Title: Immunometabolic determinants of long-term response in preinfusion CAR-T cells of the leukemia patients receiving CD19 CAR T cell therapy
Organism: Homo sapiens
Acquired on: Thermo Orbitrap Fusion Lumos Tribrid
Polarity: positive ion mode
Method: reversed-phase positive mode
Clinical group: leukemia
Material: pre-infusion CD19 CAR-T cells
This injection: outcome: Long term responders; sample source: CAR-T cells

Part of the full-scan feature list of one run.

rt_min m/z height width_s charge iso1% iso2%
4.52 1244.890 2.4e5 3 2 128 -
4.52 132.081 1.9e5 3 - - -
4.52 170.060 1.9e5 2 - - -
4.52 241.059 1.8e5 4 - - -
4.53 623.202 1.1e6 3 - - -
4.53 830.266 6.7e5 3 3 117 -
4.53 996.317 5.6e5 3 - - -
4.53 365.093 4.3e5 5 - - -
4.53 622.826 3.7e5 3 - - -
4.53 554.070 3.7e5 3 - - -
4.53 712.657 3.7e5 2 - - -
4.53 227.176 3.3e5 3 - - -
4.54 622.951 1.0e6 3 2 66 -
4.54 714.080 4.1e5 7 - - -
4.54 152.107 3.7e5 3 - - -
4.54 999.105 2.5e5 9 - - -
4.55 1062.939 9.1e5 3 2 119 -
4.55 677.889 3.7e5 3 2 93 -
4.55 1248.378 2.9e5 10 - - -
4.55 848.421 1.7e5 3 - - -
4.56 759.369 2.4e5 3 - - -
4.56 759.169 2.1e5 2 - - -
4.56 452.262 1.7e5 3 - - -
4.57 948.709 2.6e5 2 - - -
4.57 758.969 2.4e5 3 - - -
4.57 624.068 2.0e5 8 - - -
4.57 948.459 1.9e5 3 2 104 -
4.58 230.098 9.0e5 3 - - -
4.58 283.175 9.0e5 3 1 12 -
4.58 300.202 7.5e5 3 1 14 -
4.59 207.113 7.4e5 4 - - -
4.59 1247.879 6.8e5 6 - - -
4.59 162.111 3.8e5 4 - - -
4.59 209.113 3.8e5 4 - - -
4.59 231.170 3.4e5 3 - - -
4.59 331.989 2.4e5 22 3 77 -
4.59 104.057 2.3e5 4 - - -
4.59 1248.631 1.6e5 4 - - -
4.60 831.922 1.6e6 7 3 140 -
4.60 713.793 1.5e6 7 - - -
